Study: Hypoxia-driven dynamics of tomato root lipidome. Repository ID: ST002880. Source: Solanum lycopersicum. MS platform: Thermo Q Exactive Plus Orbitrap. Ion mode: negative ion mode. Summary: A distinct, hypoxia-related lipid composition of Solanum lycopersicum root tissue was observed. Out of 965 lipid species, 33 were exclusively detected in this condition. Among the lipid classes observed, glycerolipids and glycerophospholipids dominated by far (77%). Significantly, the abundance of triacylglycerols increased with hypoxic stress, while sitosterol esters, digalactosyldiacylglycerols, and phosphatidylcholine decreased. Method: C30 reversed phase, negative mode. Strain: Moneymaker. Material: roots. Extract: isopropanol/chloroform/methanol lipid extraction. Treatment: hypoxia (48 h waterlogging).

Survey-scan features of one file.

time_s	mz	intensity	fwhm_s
97	102.9306	1.9e5	77
97	226.9782	1.1e5	30
97	158.9676	9.6e4	37
99	217.8536	1.1e5	51
99	154.9732	9.5e4	115
99	219.1751	5.4e4	24
100	100.9246	4.9e5	35
100	196.9213	1.7e5	357
100	481.2024	9.2e4	11
100	116.9306	5.4e4	11
102	395.1712	6.1e5	29
102	421.2269	3.1e5	11
102	271.0646	2.9e5	18
102	358.9766	2.7e5	26
102	117.9238	2.2e5	430
102	277.1447	1.4e5	24
102	340.8598	1.2e5	121
102	116.9239	9.7e4	13
102	214.8590	6.9e4	35
102	107.9250	6.5e4	100
102	152.9775	6.0e4	59
102	171.1382	5.8e4	19
102	193.0380	5.3e4	13
102	132.9275	5.3e4	128
102	191.1071	5.2e4	26
104	342.8553	3.8e5	222
104	562.3153	3.3e5	27
104	180.9727	3.0e5	118
104	341.8575	3.0e5	353
104	160.9345	2.9e5	40
104	206.9723	2.2e5	131
104	113.0231	1.9e5	16
104	115.9595	1.8e5	18
104	315.2542	1.5e5	29
104	312.9711	1.2e5	26
104	297.1709	1.2e5	24
104	351.0907	1.1e5	22
104	178.9770	1.1e5	27
104	144.9785	1.1e5	18
104	339.2333	1.1e5	40
104	229.1807	1.0e5	29
104	116.9678	8.5e4	21
104	362.9707	8.4e4	22
104	115.8802	6.8e4	13
104	132.9718	5.6e4	54
105	115.9153	2.1e5	32
105	144.9163	1.3e5	24
105	193.9307	1.3e5	42
105	314.8608	1.0e5	54
105	215.8456	9.4e4	104
107	158.9680	1.3e5	29
107	115.9249	8.1e4	41
107	383.2234	5.7e4	10
107	379.1765	5.5e4	21
107	144.9310	5.4e4	43
108	221.1544	4.7e5	21
108	397.2267	2.5e5	34
108	312.1725	2.1e5	35
108	115.8786	1.7e5	24
108	415.3181	1.5e5	24
108	144.8652	1.2e5	64
108	158.9090	9.2e4	34
108	209.0815	5.5e4	45
108	299.2230	5.2e4	42
110	130.9278	5.1e5	88
110	474.2629	3.8e5	24
110	235.9260	3.6e5	476
110	148.9178	3.2e5	360
110	291.2005	3.1e5	26
110	299.1502	2.0e5	22
110	316.0622	1.8e5	18
110	194.9293	1.6e5	328
110	332.8268	1.4e5	158
110	295.2281	1.2e5	30
110	159.9382	7.7e4	35
110	595.2898	6.3e4	26
112	144.9164	1.2e5	58
113	128.9273	4.3e5	6
113	201.1127	3.3e5	6
113	158.9900	3.2e5	6
113	112.9978	3.0e5	6
113	146.9379	2.7e5	6
113	207.8363	2.6e5	6
113	113.0231	2.6e5	10
113	207.0505	2.4e5	80
113	183.8972	2.0e5	6
113	319.8171	1.7e5	5
113	112.9884	1.6e5	175
113	105.0180	1.4e5	10
113	261.1346	1.3e5	8
113	139.0026	1.2e5	26
113	116.0340	1.1e5	6
113	126.0185	1.1e5	8
113	125.0232	9.8e4	49
113	213.1128	9.5e4	18
113	112.0027	8.8e4	19
113	119.0336	8.5e4	6
113	155.0341	8.2e4	19
113	169.0498	7.8e4	13
113	201.0763	7.7e4	14
113	233.1030	7.7e4	10
113	115.0024	7.4e4	8
113	128.0340	7.4e4	16
113	163.0392	7.3e4	18
113	114.0184	7.2e4	11
113	141.0182	6.9e4	56
113	127.0025	6.9e4	32
113	149.0234	6.7e4	75
113	173.8683	6.2e4	19
113	165.8365	6.0e4	10
113	185.8943	6.0e4	27
113	163.8395	6.0e4	10
113	172.8296	6.0e4	11
113	234.0700	5.6e4	21
113	296.1786	5.1e4	11
115	115.8798	1.5e5	19
115	116.9314	8.2e4	26
115	112.9461	7.9e4	42
115	158.9108	7.0e4	11
115	380.0934	6.7e4	22
115	485.2795	5.9e4	13
116	291.1605	2.8e5	29
116	228.9939	7.6e4	90
116	413.0506	5.7e4	19
118	360.9737	2.4e5	26
118	145.9257	2.2e5	323
118	160.9174	1.9e5	27
118	472.2707	6.1e4	10
120	314.9682	1.2e5	24
120	118.9315	1.1e5	472
120	127.0389	8.8e4	66
120	116.9315	7.8e4	24
120	158.9818	7.7e4	14
120	489.7886	5.1e4	26
123	131.9145	3.9e5	199
123	112.9978	5.4e4	21
124	102.9402	5.1e4	56
126	190.9277	5.8e5	6
126	197.8074	5.2e5	10
126	195.8102	4.5e5	6
126	231.9315	4.4e5	30
126	101.9401	3.9e5	233
126	163.8964	3.6e5	29
126	257.9087	3.6e5	125
126	215.8682	3.5e5	6
126	190.9206	2.5e5	211
126	199.8045	2.5e5	10
126	217.8653	2.4e5	6
126	209.8335	2.0e5	8
126	101.9228	1.7e5	467
126	225.8970	1.3e5	10
126	129.9352	1.1e5	94
126	165.8936	1.0e5	53
126	181.8886	1.0e5	14
126	191.9188	8.3e4	43
126	153.8676	8.0e4	18
126	373.1693	7.6e4	24
126	135.9013	7.0e4	26
126	201.8490	6.6e4	32
126	324.7951	6.5e4	35
126	163.8394	5.6e4	13
126	312.7692	5.5e4	10
128	213.9183	1.5e5	125
128	119.9307	6.2e4	45
129	351.2213	5.1e4	19
131	287.9039	9.4e4	119
131	319.8173	8.7e4	13
131	321.8143	8.5e4	13
131	165.8364	6.5e4	16
134	295.1751	2.1e5	14
134	426.2653	8.1e4	19
134	723.3812	5.8e4	26
134	452.2789	5.4e4	13
134	538.3154	5.2e4	35
136	305.2158	2.0e5	27
136	293.2123	1.8e5	29
136	384.1902	7.6e4	29
136	362.8758	7.3e4	85
136	450.2630	5.5e4	40
137	526.3153	2.3e5	29
137	441.2529	1.3e5	14
137	206.8828	6.5e4	136
139	116.9236	8.5e4	16
139	108.9328	5.6e4	70
140	148.9380	1.5e5	85
140	146.9302	1.3e5	202
140	187.9260	1.2e5	40
140	529.3037	5.8e4	11
140	100.9447	5.2e4	77
140	441.1567	5.2e4	22
142	438.2629	2.0e5	22
142	305.1760	6.7e4	27
145	197.8074	1.1e5	13
145	116.9236	9.9e4	8
147	250.1449	3.2e5	24
147	243.1965	7.6e4	75
148	566.3369	9.8e4	32
150	571.2892	3.5e5	19
150	389.1796	7.6e4	24
150	112.9800	5.6e4	5
